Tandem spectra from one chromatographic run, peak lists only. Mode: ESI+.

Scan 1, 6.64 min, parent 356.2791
top | 161.096 249.185
high | 177.091 176.119 118.077
mid | 250.189 162.099 160.124
low | 175.112 178.094

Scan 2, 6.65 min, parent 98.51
top | 56.965 81.070
high | 61.007 70.012 72.937 79.018
mid | 88.004 79.054 71.049 87.004

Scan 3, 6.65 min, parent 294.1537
top | 157.049
high | 129.018 115.039
low | 105.018 158.053 101.059 139.003 133.049 111.007 68.998

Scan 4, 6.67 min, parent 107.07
top | 79.054 91.054
high | 105.070
mid | 56.965 85.094

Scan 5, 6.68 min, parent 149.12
top | 73.065 59.049
high | 130.966 121.028 132.003 89.940 104.009
mid | 105.033 122.019 112.956

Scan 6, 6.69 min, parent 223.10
top | 149.023
mid | 177.054 69.034 126.018 150.027 141.958 207.028
low | 179.034 137.964 113.964

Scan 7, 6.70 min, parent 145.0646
top | 145.065 84.960 122.019 104.009 103.955
high | 100.076 117.070 85.945 121.966
mid | 126.972

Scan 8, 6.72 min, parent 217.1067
top | 155.070 173.081 217.107
high | 111.044 83.049
mid | 199.096 101.060 69.070 111.116 96.961

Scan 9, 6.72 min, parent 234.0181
top | 217.107 173.081
high | 155.070 111.044
mid | 199.096 83.049 199.076
low | 72.937 189.021 100.112

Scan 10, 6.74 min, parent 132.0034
top | 72.937 113.964 115.964
high | 88.004 117.959 75.026 78.999 89.002 73.065
mid | 87.044

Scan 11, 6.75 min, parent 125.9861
top | 84.960 81.070
high | 79.054 89.940 109.101 67.935
mid | 111.021 109.065 81.033 67.054

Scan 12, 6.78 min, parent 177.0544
top | 149.023
high | 96.961 128.950 117.934
mid | 135.945 114.971 55.935 107.950 113.963 89.940

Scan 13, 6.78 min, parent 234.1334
top | 217.107 173.081
high | 155.070 111.044
mid | 189.021 218.110 199.097
low | 175.976 129.971 145.966

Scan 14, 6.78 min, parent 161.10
top | 84.960 118.032 133.065 113.963
high | 75.026 99.969 92.052 98.961 117.979
mid | 97.969

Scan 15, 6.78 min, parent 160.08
top | 113.963
high | 118.032 75.026 97.969 92.052 72.937
mid | 133.065 141.958 56.942 136.042

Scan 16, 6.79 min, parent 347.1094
top | 75.026 286.219
high | 347.108 304.230 287.221 117.073
mid | 93.037 305.232 76.025
low | 230.212

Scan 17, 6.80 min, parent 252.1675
top | 120.057 149.023
mid | 163.075 105.033 152.047 59.049 98.984 153.834 137.017 182.984

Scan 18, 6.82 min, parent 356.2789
top | 161.096 249.184
high | 177.091 176.119 118.078
mid | 160.124 175.112
low | 250.188 162.100 159.081

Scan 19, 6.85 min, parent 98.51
top | 56.965
high | 81.070 70.013 61.007 72.937
mid | 79.018 71.049 88.004 78.999 79.054

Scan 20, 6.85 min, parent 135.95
top | 73.065
high | 89.059
mid | 118.032 74.068 92.052
low | 75.026 117.091 107.049 72.937

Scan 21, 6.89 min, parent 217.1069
top | 155.070 173.081 217.106 111.044
high | 83.049
mid | 101.060 69.070 199.096 111.116 55.054

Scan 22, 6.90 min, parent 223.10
top | 149.023
high | 69.033 126.018 177.054
mid | 145.065 207.028 179.034 196.060 158.996 98.975

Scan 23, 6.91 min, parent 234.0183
top | 217.107 173.081
high | 155.070 111.044
mid | 199.095 189.021 100.112 83.049
low | 175.976 217.128

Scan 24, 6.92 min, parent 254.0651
top | 213.923 195.912
mid | 169.933 165.903 179.070

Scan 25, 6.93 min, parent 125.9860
top | 84.960 81.070
high | 89.940 67.935 109.065 85.945 109.101
mid | 67.054 79.054 80.992

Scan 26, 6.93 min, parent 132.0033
top | 72.937 113.964 115.964
high | 117.959 88.004 75.026 78.999 89.002 73.065
mid | 79.996

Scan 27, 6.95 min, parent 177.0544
top | 149.023
high | 96.961 128.951 117.935 135.945
mid | 114.971 55.935 107.950 113.964 150.027

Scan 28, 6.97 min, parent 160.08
top | 113.963 118.032
high | 75.026 92.052 97.969 133.064 72.937
mid | 141.958 136.042 56.942

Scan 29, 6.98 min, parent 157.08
top | 115.964 157.083
high | 106.992 111.968 74.937 78.997 69.070 56.965
mid | 97.065 93.070

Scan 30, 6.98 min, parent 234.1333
top | 217.107 173.081
high | 155.070 111.044
mid | 199.097 99.960 189.021 175.977 218.111 83.049

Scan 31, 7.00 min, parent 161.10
top | 84.960 118.032 133.065 75.026 113.964
high | 92.052 99.969 98.961 117.980
mid | 136.042

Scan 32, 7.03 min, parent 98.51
top | 56.965
high | 81.070 61.007 70.013 72.937 79.018
mid | 78.999 79.054 87.004 77.999

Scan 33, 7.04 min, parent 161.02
top | 113.963 118.032 84.960 133.065 75.026
high | 92.052 97.969 99.969 136.043 72.937

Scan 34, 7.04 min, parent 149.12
top | 73.065
high | 59.049 121.028 130.966 132.003 89.940 104.008
mid | 105.033 122.019 112.955

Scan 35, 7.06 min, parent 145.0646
top | 145.065 84.960 104.008
high | 122.019 103.955 117.070 100.075
mid | 85.945 126.972 108.961

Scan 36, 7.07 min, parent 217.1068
top | 155.070 173.081 217.106 111.044
high | 83.049
mid | 101.060 69.070 199.097 156.073 128.950

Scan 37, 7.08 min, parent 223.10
top | 149.023 69.033 126.018
high | 179.034 207.028 196.060
mid | 178.049 99.044 177.054 151.039

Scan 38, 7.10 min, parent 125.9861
top | 84.960 81.070
high | 85.945 67.935 89.940 79.054 109.101
mid | 109.065 67.054 69.070

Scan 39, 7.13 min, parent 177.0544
top | 149.023
high | 96.961 128.951 117.935
mid | 135.945 114.971 55.935 107.950 113.964 150.026

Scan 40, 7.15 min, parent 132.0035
top | 72.937 115.964 113.963
high | 88.004 117.959 78.999 75.026 89.002 73.065
mid | 79.996

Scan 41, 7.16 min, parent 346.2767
top | 75.026 286.219
high | 304.230 117.073
mid | 286.248
low | 93.036 242.230 230.211 287.224 305.233

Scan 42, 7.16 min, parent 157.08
top | 115.964 157.083
high | 74.938 111.968 106.992 69.070 56.965 78.997
mid | 93.070 97.065

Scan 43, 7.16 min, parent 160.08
top | 113.964 118.032 75.026
high | 92.052 97.969 133.065 72.937
mid | 136.042 74.042 141.958

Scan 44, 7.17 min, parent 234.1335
top | 217.107 173.080
high | 155.070 111.044
mid | 199.096 218.111 189.021 83.049
low | 100.112 101.059

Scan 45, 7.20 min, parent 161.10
top | 84.960 118.032 75.026 133.065 92.052 113.963
high | 99.969 117.979
mid | 136.042 98.961

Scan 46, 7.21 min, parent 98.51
top | 56.965 81.070
high | 70.013 61.007 72.937
mid | 79.054 88.004 71.049 79.018 87.004

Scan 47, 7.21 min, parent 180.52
top | 169.009 160.004 111.968 160.994
high | 113.963 98.961 151.989 56.965 139.963 105.033

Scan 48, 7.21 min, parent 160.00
top | 113.964 118.032 75.026
high | 92.052 97.969 72.937
mid | 136.042 133.064 74.042 128.950

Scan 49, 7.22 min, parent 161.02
top | 118.032 113.964 75.026 84.960 133.065
high | 92.053 97.969 99.969
mid | 72.937 136.042

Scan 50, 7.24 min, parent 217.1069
top | 155.070 173.081 217.106 111.044
high | 83.049
mid | 101.060 69.070 199.096 174.084 89.059

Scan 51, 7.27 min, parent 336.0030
top | 279.953
high | 224.055 114.091
mid | 294.977 308.957 312.029 149.023 96.972 82.016

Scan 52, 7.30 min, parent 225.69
top | 69.033 70.037 126.018 180.037 208.032
high | 127.022 197.063 179.053
mid | 207.047 152.042

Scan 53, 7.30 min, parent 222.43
top | 149.023
mid | 170.009 177.054 161.004 208.024
low | 98.961 179.015

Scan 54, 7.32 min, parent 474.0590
top | 224.055 251.015
high | 252.014
mid | 250.037 225.059 261.020
low | 293.838 366.299 73.931 69.034

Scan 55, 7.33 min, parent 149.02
top | 149.023
high | 73.065 121.028
mid | 59.049 132.003 130.966 89.940
low | 105.033 104.008 122.019

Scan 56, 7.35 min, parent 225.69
top | 69.033 126.018 180.037 208.032 70.037 127.022
high | 197.064 152.042 165.001 179.053

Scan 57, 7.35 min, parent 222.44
top | 149.023
high | 177.054 170.009
mid | 208.024 161.004
low | 98.961

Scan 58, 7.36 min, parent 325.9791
top | 280.012
high | 98.984 308.007 262.002 298.023
mid | 269.945 281.991 223.149
low | 164.167

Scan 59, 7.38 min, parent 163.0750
top | 105.033 163.075
high | 145.064 89.060 121.065 57.070 84.960 55.054
mid | 101.965 100.957

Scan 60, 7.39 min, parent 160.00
top | 118.032 113.964 75.026 92.052
high | 97.969 136.042 133.064 72.937
mid | 128.951 96.961

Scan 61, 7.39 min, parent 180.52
top | 169.009 160.004
high | 113.964 98.961 160.994 151.989 69.033 170.010
mid | 111.968 116.972

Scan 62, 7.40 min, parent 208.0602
top | 208.060
high | 84.960 73.065 59.049
mid | 69.033 110.024
low | 125.986 126.018 167.868 173.025

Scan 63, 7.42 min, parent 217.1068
top | 155.070 173.081 217.107
high | 111.044 83.049
mid | 101.060 69.070 199.096 89.059 156.073

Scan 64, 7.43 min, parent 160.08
top | 118.032 113.964 75.026 92.052
high | 97.969 133.065 136.042
mid | 74.042 72.937 141.958

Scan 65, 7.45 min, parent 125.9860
top | 84.959 81.070
high | 79.054 109.101 89.939 67.935 109.065
mid | 85.945 67.054 109.028

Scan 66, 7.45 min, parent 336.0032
top | 279.953
high | 224.055
mid | 294.977 114.091 308.956 266.025 251.765 176.201 149.839 175.051

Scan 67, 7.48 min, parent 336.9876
top | 224.055 114.091 279.954
mid | 295.985 281.946 211.970 294.675 242.997 241.079 193.787

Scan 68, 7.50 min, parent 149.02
top | 149.023
high | 73.065 59.049
mid | 121.028 130.966 132.004 89.940
low | 105.033 122.019 65.039

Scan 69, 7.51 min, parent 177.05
top | 149.023
high | 96.961 128.950
mid | 117.935 114.971 135.945 150.026 107.950 55.935 158.961

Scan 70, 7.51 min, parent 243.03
top | 225.058
high | 226.060
mid | 224.055 141.959
low | 243.028 69.033 208.032

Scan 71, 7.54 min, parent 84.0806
top | 84.080 67.054

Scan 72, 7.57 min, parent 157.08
top | 115.964 157.083
high | 106.992 74.938 69.070 78.997 111.968 97.065
mid | 56.965 93.070

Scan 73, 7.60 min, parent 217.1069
top | 155.070 173.080
high | 217.106 111.044 83.049
mid | 101.060 69.070 199.096 55.054 174.084

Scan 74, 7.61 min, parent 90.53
top | 56.965
high | 65.039
mid | 72.081 61.007 70.013 70.980 72.937
low | 55.054 78.103

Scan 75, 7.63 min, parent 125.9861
top | 84.959 81.070
high | 109.101 67.935 79.054 67.054
mid | 85.945 109.065 85.065 84.938

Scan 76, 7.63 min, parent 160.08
top | 118.032 113.964 75.026 92.052
high | 97.969 136.042 133.064
mid | 72.937 141.958 74.042

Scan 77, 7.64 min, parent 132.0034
top | 72.937 115.964 113.964
high | 117.960 75.026 88.004 78.999 73.065 79.997 89.002

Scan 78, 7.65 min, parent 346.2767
top | 75.026 286.219
high | 306.028 304.230 278.034 260.024
mid | 117.073 262.039 93.036 287.223

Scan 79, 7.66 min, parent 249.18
top | 161.096
high | 118.078
mid | 242.009 234.012 176.120 160.124 162.099 241.050 226.027 208.943

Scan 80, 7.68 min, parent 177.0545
top | 149.023
high | 96.961 128.951 117.935
mid | 135.945 114.971 55.935 107.950 150.026 118.032

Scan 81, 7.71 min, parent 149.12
top | 73.065 121.028 59.049
high | 132.003 130.966 89.940
mid | 104.008 122.019 65.038 105.033

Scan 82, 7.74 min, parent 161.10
top | 118.032 84.960 75.026 92.052 133.065
high | 113.963 136.042 99.969
mid | 74.042 125.986

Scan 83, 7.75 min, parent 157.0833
top | 115.964 157.084
high | 74.937 56.965 78.997
mid | 69.070 106.992 97.064 139.112 121.101

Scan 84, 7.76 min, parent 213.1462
top | 213.146 84.959 154.967
high | 131.951 93.070 95.049 161.023 195.138 126.972 131.930

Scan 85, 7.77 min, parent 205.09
top | 149.023 145.930 163.940
high | 128.951 96.961 135.945 55.935
mid | 117.935 105.935 73.945

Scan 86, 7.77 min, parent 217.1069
top | 155.070 173.081 217.106
high | 111.044 83.049
mid | 101.060 199.096 69.070 111.117 174.084

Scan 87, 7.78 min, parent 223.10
top | 149.023
high | 162.055 126.018 69.033 134.060
mid | 110.023 177.054 194.081 163.059 179.034

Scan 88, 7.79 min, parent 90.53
top | 56.965
high | 72.081
mid | 65.039 70.012 70.980 61.007
low | 79.953 84.945

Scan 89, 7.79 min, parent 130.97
top | 115.964 113.964
high | 72.937 88.004 78.999 75.026 73.065
mid | 98.961 88.075 77.999

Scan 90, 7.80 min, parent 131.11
top | 113.964 115.964 72.937 88.004
high | 78.999 75.026 73.065
mid | 83.997 77.999 98.961

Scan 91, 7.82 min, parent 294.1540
top | 157.049
high | 115.039
mid | 129.018 88.075 158.054
low | 133.049 105.018 127.056

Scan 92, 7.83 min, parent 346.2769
top | 75.026 286.219
high | 304.229
mid | 117.073 93.037 242.230
low | 287.222 305.232 89.041 306.026

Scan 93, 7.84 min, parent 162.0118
top | 84.960 133.064 105.033
high | 99.969 98.961 145.064 121.065 117.980 89.060 120.028

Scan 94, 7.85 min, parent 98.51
top | 56.965
high | 81.070 70.013 72.937 61.007 79.018
mid | 79.054 88.004 78.999 71.049

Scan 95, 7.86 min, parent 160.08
top | 118.032 113.964 75.026 92.052
high | 136.042 133.065 97.969
mid | 74.042 72.937 141.958

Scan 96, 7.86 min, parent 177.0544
top | 149.023
high | 96.961 128.951
mid | 117.935 135.945 114.971 55.935 150.026 107.950 118.032

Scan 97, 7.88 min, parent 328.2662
top | 98.984 75.026
mid | 286.219 79.047 81.894 170.941 112.949 82.963 70.088

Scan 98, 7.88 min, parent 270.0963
top | 230.042
high | 137.060
mid | 179.034 197.046 225.076 207.028 201.164 162.032
low | 77.070 50.004

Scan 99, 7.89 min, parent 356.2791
top | 161.096 249.184
high | 177.091 176.120 118.078
mid | 162.100
low | 250.188 159.080 133.101 160.124

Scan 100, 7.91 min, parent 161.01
top | 118.032 75.026 92.052
high | 133.065 113.964 84.960 136.042
mid | 74.042 117.070 119.032

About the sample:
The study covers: Bacteria, Fungi
MS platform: Q Exactive Plus
Preparation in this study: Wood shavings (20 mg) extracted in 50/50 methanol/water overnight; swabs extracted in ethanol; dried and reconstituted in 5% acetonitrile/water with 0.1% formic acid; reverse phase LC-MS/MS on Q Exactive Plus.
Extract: ethanol swab extract
Material: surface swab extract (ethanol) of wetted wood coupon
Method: reverse phase LC-MS/MS, Q Exactive Plus
Dataset: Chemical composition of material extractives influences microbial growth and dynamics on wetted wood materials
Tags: metabolomics, built environment, wood
